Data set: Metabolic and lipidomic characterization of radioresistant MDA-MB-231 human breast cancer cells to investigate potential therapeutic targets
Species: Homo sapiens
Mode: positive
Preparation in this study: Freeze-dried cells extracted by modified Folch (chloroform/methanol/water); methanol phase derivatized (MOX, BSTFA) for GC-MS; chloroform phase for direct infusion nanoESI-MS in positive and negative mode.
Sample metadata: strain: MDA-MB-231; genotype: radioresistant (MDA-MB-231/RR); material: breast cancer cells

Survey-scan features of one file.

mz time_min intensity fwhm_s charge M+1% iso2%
812.5 1.46 2.4e4 4 - - -
532.4 1.46 2.1e4 1 - - -
704.7 1.46 2.1e4 2 - - -
606.5 1.46 2.0e4 1 - - -
762.5 1.46 3.0e4 9 - - -
831.0 1.46 1.9e4 13 - - -
593.4 1.46 3.7e4 7 - - -
789.4 1.46 3.2e4 4 - - -
684.0 1.46 2.8e4 7 - - -
615.0 1.46 2.6e4 6 - - -
806.3 1.46 2.3e4 9 - - -
703.8 1.46 2.1e4 1 - - -
820.2 1.46 3.9e4 1 - - -
612.9 1.46 3.1e4 6 - - -
592.1 1.46 3.0e4 6 - - -
703.3 1.46 2.4e4 11 - - -
806.1 1.46 2.4e4 11 - - -
775.5 1.46 2.0e4 1 - - -
607.5 1.46 1.8e4 1 - - -
784.4 1.46 3.1e4 5 - - -
985.4 1.46 2.7e4 6 - - -
734.4 1.46 2.6e4 3 - - -
1008.5 1.46 2.5e4 4 - - -
640.8 1.46 2.4e4 10 - - -
642.6 1.46 2.4e4 4 1 52 -
1033.4 1.46 1.9e4 1 - - -
1009.5 1.47 3.7e4 2 - - -
623.8 1.47 2.0e4 3 - - -
608.2 1.47 2.9e4 9 - - -
986.0 1.47 2.3e4 2 - - -
626.5 1.47 2.2e4 6 - - -
811.4 1.47 2.2e4 1 - - -
599.0 1.47 2.2e4 3 - - -
706.5 1.47 2.1e4 6 - - -
587.1 1.47 1.9e4 6 - - -
578.8 1.47 3.8e4 18 - - -
576.5 1.47 3.0e4 12 - - -
625.0 1.47 3.0e4 15 - - -
626.6 1.47 2.8e4 5 - - -
584.6 1.47 2.4e4 1 - - -
768.5 1.47 2.4e4 4 - - -
1042.1 1.47 2.0e4 1 - - -
829.8 1.47 2.0e4 5 - - -
815.9 1.47 3.1e4 8 - - -
792.4 1.47 2.2e4 3 - - -
809.5 1.47 1.9e4 7 - - -
531.7 1.47 1.9e4 1 - - -
794.6 1.47 1.9e4 11 - - -
758.1 1.48 3.2e4 5 - - -
624.6 1.48 2.7e4 3 - - -
508.8 1.48 2.4e4 3 - - -
812.1 1.48 1.9e4 2 - - -
773.2 1.48 1.9e4 9 - - -
685.0 1.48 2.7e4 9 - - -
565.0 1.48 2.1e4 4 - - -
746.4 1.48 2.8e4 2 - - -
791.2 1.48 2.5e4 8 1 72 -
1034.0 1.48 2.4e4 7 - - -
811.1 1.48 1.9e4 2 - - -
607.2 1.48 3.1e4 5 - - -
985.3 1.48 3.0e4 8 1 94 -
799.3 1.48 2.6e4 3 - - -
809.1 1.48 2.3e4 3 - - -
1073.7 1.48 2.2e4 1 - - -
784.5 1.48 3.3e4 9 - - -
720.8 1.48 2.3e4 1 - - -
1041.5 1.48 2.0e4 3 - - -
748.3 1.48 1.9e4 2 1 64 -
776.6 1.49 2.6e4 3 - - -
825.2 1.49 2.4e4 12 1 70 -
686.0 1.49 2.4e4 3 - - -
640.1 1.49 1.9e4 3 - - -
594.0 1.49 3.5e4 8 - - -
532.2 1.49 3.4e4 7 - - -
671.2 1.49 2.8e4 5 - - -
580.0 1.49 2.7e4 1 - - -
835.1 1.49 2.5e4 5 - - -
577.1 1.49 2.4e4 3 - - -
718.3 1.49 2.1e4 8 - - -
780.5 1.49 2.0e4 5 1 50 -
586.2 1.49 3.5e4 3 1 53 -
562.9 1.49 3.2e4 3 - - -
759.8 1.49 2.8e4 1 - - -
823.0 1.49 2.6e4 12 - - -
831.0 1.49 2.2e4 3 - - -
735.5 1.49 1.9e4 6 - - -
828.4 1.49 1.9e4 3 - - -
616.4 1.49 1.8e4 7 - - -
772.4 1.49 1.8e4 3 - - -
774.6 1.49 2.8e4 1 - - -
814.6 1.49 2.7e4 4 - - -
614.9 1.49 2.5e4 9 - - -
606.9 1.49 2.4e4 3 - - -
612.3 1.49 2.4e4 9 - - -
778.3 1.49 2.3e4 13 - - -
632.9 1.49 1.9e4 2 - - -
625.1 1.49 3.4e4 9 - - -
790.7 1.49 2.2e4 17 - - -
744.5 1.49 2.2e4 12 - - -
563.2 1.50 3.5e4 5 - - -
831.8 1.50 2.6e4 8 - - -
641.7 1.50 2.6e4 9 - - -
1037.1 1.50 2.4e4 8 - - -
833.3 1.50 2.4e4 4 - - -
810.9 1.50 2.2e4 6 - - -
598.7 1.50 2.1e4 14 - - -
580.6 1.50 2.1e4 8 - - -
578.1 1.50 2.8e4 2 - - -
627.0 1.50 2.8e4 13 - - -
797.2 1.50 2.6e4 12 - - -
596.1 1.50 2.2e4 6 1 61 -
776.5 1.50 2.2e4 10 - - -
833.5 1.50 2.2e4 5 - - -
622.8 1.50 2.1e4 9 - - -
811.6 1.50 2.0e4 7 - - -
718.5 1.50 2.6e4 10 - - -
720.0 1.50 2.6e4 1 - - -
772.6 1.50 2.0e4 6 - - -
777.3 1.50 1.9e4 4 - - -
815.2 1.50 3.2e4 3 - - -
796.6 1.50 2.8e4 4 - - -
1038.9 1.50 2.2e4 3 - - -
1014.1 1.50 3.2e4 4 - - -
775.3 1.50 2.7e4 10 - - -
897.7 1.50 2.1e4 2 - - -
823.9 1.50 2.0e4 8 - - -
783.7 1.50 2.0e4 8 - - -
828.2 1.50 2.0e4 5 1 71 -
759.8 1.51 3.6e4 1 - - -
810.5 1.51 2.7e4 11 - - -
746.4 1.51 2.6e4 10 - - -
798.3 1.51 2.2e4 1 - - -
826.8 1.51 2.1e4 4 - - -
1042.9 1.51 2.1e4 3 - - -
792.6 1.51 2.0e4 3 - - -
1054.9 1.51 1.9e4 6 - - -
575.9 1.51 2.9e4 2 - - -
817.4 1.51 3.1e4 11 - - -
687.1 1.51 2.7e4 15 - - -
577.2 1.51 2.6e4 1 - - -
783.4 1.51 2.2e4 8 - - -
823.6 1.51 1.9e4 1 - - -
1036.4 1.51 3.4e4 10 - - -
776.7 1.51 2.0e4 3 - - -
688.3 1.51 2.0e4 3 - - -
768.7 1.51 2.0e4 1 - - -
1044.2 1.51 1.9e4 1 - - -
720.7 1.51 2.9e4 2 - - -
733.6 1.51 2.6e4 11 - - -
508.6 1.51 2.6e4 3 - - -
821.3 1.51 2.5e4 3 - - -
986.5 1.51 2.4e4 8 - - -
704.5 1.51 2.3e4 6 - - -
816.7 1.52 3.5e4 4 - - -
626.9 1.52 3.0e4 10 1 55 -
564.1 1.52 2.4e4 7 - - -
1015.4 1.52 2.1e4 7 - - -
762.9 1.52 2.0e4 2 - - -
780.6 1.52 2.0e4 4 - - -
616.6 1.52 1.9e4 1 - - -
563.2 1.52 3.1e4 6 - - -
808.4 1.52 2.8e4 2 - - -
894.5 1.52 2.1e4 8 - - -
782.8 1.52 3.1e4 3 - - -
608.5 1.52 3.1e4 4 - - -
576.7 1.52 2.9e4 3 - - -
734.5 1.52 2.8e4 6 - - -
485.1 1.52 1.9e4 9 - - -
828.6 1.52 1.9e4 1 - - -
896.4 1.52 3.3e4 5 1 56 -
817.4 1.52 2.8e4 1 - - -
832.4 1.52 2.5e4 7 - - -
703.7 1.52 2.5e4 6 - - -
1168.1 1.52 2.1e4 9 1 113 -
580.0 1.52 2.1e4 2 - - -
795.3 1.52 2.1e4 7 - - -
581.0 1.52 2.0e4 5 - - -
757.7 1.52 2.0e4 2 - - -
720.2 1.52 3.0e4 1 - - -
612.6 1.52 2.3e4 1 1 56 -
797.6 1.52 2.1e4 3 - - -
707.8 1.52 2.0e4 2 - - -
614.3 1.52 1.9e4 4 - - -
627.0 1.53 2.6e4 7 - - -
775.9 1.53 2.4e4 6 - - -
1044.6 1.53 1.9e4 5 - - -
814.8 1.53 3.0e4 6 - - -
824.5 1.53 2.5e4 2 - - -
687.6 1.53 2.1e4 6 - - -
641.8 1.53 1.9e4 6 - - -
721.7 1.53 1.9e4 2 - - -
747.4 1.53 1.9e4 7 - - -
895.8 1.53 3.2e4 6 - - -
826.2 1.53 2.5e4 11 - - -
522.7 1.53 2.0e4 7 - - -
817.0 1.53 3.8e4 12 1 69 -
790.1 1.53 3.2e4 4 - - -
769.4 1.53 2.1e4 12 1 75 -
583.0 1.53 2.1e4 4 - - -
537.3 1.53 2.0e4 1 - - -
733.5 1.53 2.8e4 8 - - -
1053.9 1.53 2.4e4 2 - - -
844.3 1.53 2.4e4 6 - - -
639.2 1.53 2.1e4 5 - - -
686.5 1.53 2.1e4 4 - - -
676.0 1.53 2.1e4 7 - - -
584.2 1.53 2.1e4 5 - - -
984.4 1.53 1.9e4 1 - - -
624.2 1.54 2.5e4 1 - - -
823.0 1.54 2.5e4 3 1 83 -
847.4 1.54 1.9e4 1 - - -
1014.6 1.54 2.6e4 1 - - -
734.8 1.54 2.4e4 5 - - -
706.4 1.54 2.1e4 6 - - -
587.2 1.54 2.0e4 3 - - -
600.8 1.54 2.0e4 4 - - -
758.1 1.54 3.3e4 5 - - -
795.9 1.54 3.1e4 1 - - -
583.2 1.54 2.2e4 2 - - -
639.6 1.54 2.1e4 3 - - -
960.4 1.54 1.9e4 2 - - -
579.3 1.54 3.3e4 5 1 58 -
833.2 1.54 3.2e4 4 1 73 -
613.2 1.54 2.6e4 3 - - -
772.6 1.54 2.0e4 5 - - -
827.3 1.54 2.0e4 4 - - -
774.5 1.55 2.8e4 3 - - -
590.9 1.55 2.6e4 9 - - -
1008.5 1.55 2.3e4 7 - - -
827.7 1.55 2.0e4 1 - - -
762.0 1.55 3.4e4 3 - - -
612.9 1.55 3.1e4 7 - - -
832.4 1.55 3.1e4 4 - - -
768.4 1.55 2.5e4 7 - - -
824.3 1.55 2.3e4 29 - - -
1033.2 1.55 2.0e4 7 - - -
748.3 1.55 1.9e4 7 - - -
763.7 1.55 1.9e4 2 - - -
592.4 1.55 3.2e4 2 - - -
824.1 1.55 2.5e4 28 - - -
606.7 1.55 2.3e4 6 - - -
1038.4 1.55 2.3e4 2 - - -
792.3 1.55 2.2e4 5 - - -
584.6 1.55 2.1e4 1 - - -
797.0 1.55 2.8e4 4 - - -
626.5 1.55 2.2e4 2 - - -
752.2 1.55 2.0e4 2 - - -
704.7 1.55 1.9e4 4 - - -
609.2 1.55 4.0e4 11 - - -
784.7 1.55 3.4e4 12 - - -
799.0 1.55 3.2e4 6 - - -
785.0 1.55 3.0e4 9 - - -
721.4 1.55 2.5e4 8 - - -
831.9 1.55 2.5e4 8 - - -
639.0 1.55 2.3e4 3 - - -
688.0 1.55 1.9e4 2 - - -
783.8 1.55 1.9e4 2 - - -
719.9 1.55 1.9e4 1 - - -
734.5 1.56 3.1e4 4 - - -
821.2 1.56 2.9e4 3 1 77 -
776.4 1.56 2.4e4 3 - - -
685.6 1.56 1.9e4 5 - - -
684.1 1.56 3.3e4 9 - - -
820.8 1.56 3.1e4 4 1 71 -
579.8 1.56 2.6e4 8 - - -
834.0 1.56 2.3e4 8 - - -
732.3 1.56 2.9e4 1 - - -
563.6 1.56 2.8e4 4 - - -
1036.5 1.56 2.7e4 7 - - -
828.9 1.56 2.0e4 7 - - -
720.3 1.56 3.9e4 4 - - -
758.2 1.56 3.5e4 1 - - -
508.7 1.56 3.2e4 6 - - -
577.4 1.56 2.4e4 5 - - -
987.1 1.56 1.9e4 5 - - -
1037.9 1.56 1.9e4 8 - - -
816.6 1.56 3.5e4 7 - - -
563.2 1.56 3.0e4 2 - - -
686.0 1.56 2.2e4 8 - - -
704.6 1.56 2.1e4 2 - - -
1033.3 1.56 2.1e4 6 - - -
773.7 1.56 2.0e4 8 - - -
820.3 1.57 3.9e4 1 - - -
895.9 1.57 3.4e4 8 - - -
774.7 1.57 3.2e4 3 - - -
782.5 1.57 2.8e4 5 - - -
641.1 1.57 2.5e4 12 - - -
649.9 1.57 1.9e4 1 - - -
564.2 1.57 2.8e4 3 - - -
578.1 1.57 2.7e4 3 - - -
833.8 1.57 2.6e4 12 - - -
611.4 1.57 2.5e4 2 - - -
684.5 1.57 2.0e4 2 - - -
632.9 1.57 2.0e4 9 - - -
564.5 1.57 1.9e4 2 - - -
824.1 1.57 1.9e4 6 - - -
624.0 1.57 1.9e4 1 - - -
586.2 1.57 4.0e4 1 - - -
608.5 1.57 3.4e4 3 - - -
591.1 1.57 2.4e4 7 - - -
1032.9 1.57 2.0e4 8 - - -
522.2 1.57 2.0e4 12 - - -
808.5 1.57 2.6e4 10 - - -
614.1 1.57 2.1e4 10 - - -
595.1 1.57 3.8e4 1 - - -
776.0 1.57 2.8e4 9 - - -
810.4 1.57 2.3e4 4 - - -
616.0 1.57 2.0e4 10 - - -
827.1 1.57 2.0e4 2 - - -
808.7 1.58 2.8e4 3 - - -
595.9 1.58 2.7e4 18 - - -
1035.5 1.58 2.6e4 2 - - -
576.3 1.58 2.5e4 2 - - -
1168.4 1.58 2.5e4 4 - - -
632.7 1.58 2.0e4 4 - - -
1038.8 1.58 2.0e4 9 - - -
769.4 1.58 1.9e4 6 - - -
1009.1 1.58 3.3e4 4 - - -
799.4 1.58 3.2e4 11 - - -
719.7 1.58 2.5e4 10 - - -
584.3 1.58 2.2e4 4 - - -
617.0 1.58 2.1e4 4 - - -
762.8 1.58 2.0e4 2 - - -
822.0 1.58 1.9e4 7 - - -
793.5 1.58 2.9e4 1 1 68 -
986.2 1.58 2.4e4 9 - - -
504.6 1.58 2.0e4 7 - - -
641.1 1.58 1.9e4 7 - - -
945.1 1.58 1.9e4 2 - - -
782.6 1.58 3.0e4 2 - - -
773.3 1.58 2.0e4 4 - - -
521.9 1.58 2.0e4 3 - - -
583.0 1.58 1.9e4 5 - - -
578.3 1.58 3.7e4 8 - - -
835.3 1.58 2.7e4 8 1 59 -
606.8 1.58 2.5e4 1 - - -
613.4 1.58 2.0e4 6 - - -
591.6 1.58 1.9e4 3 - - -
615.0 1.59 2.8e4 17 - - -
508.7 1.59 2.6e4 2 - - -
623.5 1.59 2.2e4 3 - - -
721.5 1.59 2.1e4 3 - - -
812.3 1.59 1.9e4 9 - - -
579.2 1.59 3.9e4 3 - - -
577.6 1.59 3.2e4 9 - - -
596.1 1.59 2.5e4 1 - - -
822.9 1.59 2.2e4 2 - - -
576.5 1.59 3.0e4 9 - - -
1034.4 1.59 2.8e4 2 - - -
586.3 1.59 3.5e4 1 1 40 -
834.9 1.59 3.3e4 3 - - -
625.1 1.59 2.9e4 8 - - -
921.2 1.59 2.3e4 2 1 53 -
718.4 1.59 2.2e4 5 - - -
960.0 1.59 2.0e4 5 - - -
806.4 1.59 1.9e4 2 - - -
985.4 1.60 2.9e4 7 - - -
808.4 1.60 2.6e4 1 - - -
617.0 1.60 2.2e4 4 - - -
772.9 1.60 1.9e4 4 - - -
671.4 1.60 1.9e4 6 - - -
817.9 1.60 3.3e4 1 - - -
703.3 1.60 3.0e4 3 - - -
777.2 1.60 2.4e4 7 - - -
796.6 1.60 2.2e4 2 - - -
843.5 1.60 2.0e4 2 - - -
732.8 1.60 3.2e4 1 - - -
830.7 1.60 2.0e4 6 - - -
677.0 1.60 1.8e4 9 - - -
816.2 1.60 3.0e4 8 - - -
746.6 1.60 3.0e4 1 - - -
1168.3 1.60 2.4e4 6 - - -
985.1 1.60 3.0e4 5 - - -
985.6 1.60 2.9e4 4 - - -
687.0 1.60 2.3e4 22 - - -
577.1 1.60 2.1e4 2 - - -
735.6 1.60 1.9e4 3 - - -
774.1 1.60 1.8e4 2 - - -
733.5 1.61 3.0e4 6 - - -
627.0 1.61 2.4e4 8 - - -
600.3 1.61 1.9e4 3 - - -
784.0 1.61 2.1e4 3 - - -
809.0 1.61 1.9e4 4 - - -
720.4 1.61 3.9e4 5 - - -
1031.7 1.61 3.7e4 1 - - -
563.1 1.61 3.6e4 3 - - -
685.1 1.61 3.0e4 10 - - -
797.9 1.61 2.2e4 2 - - -
522.8 1.61 2.1e4 2 - - -
1019.7 1.61 2.0e4 4 - - -
643.0 1.61 1.8e4 1 - - -
798.7 1.61 3.0e4 14 - - -
820.8 1.61 2.8e4 3 - - -
832.5 1.61 2.6e4 2 - - -
688.4 1.61 2.2e4 6 - - -
798.3 1.61 2.1e4 1 - - -
1169.2 1.61 2.0e4 9 - - -
627.7 1.61 1.9e4 5 - - -
805.2 1.62 2.8e4 1 - - -
746.5 1.62 2.8e4 4 1 75 -
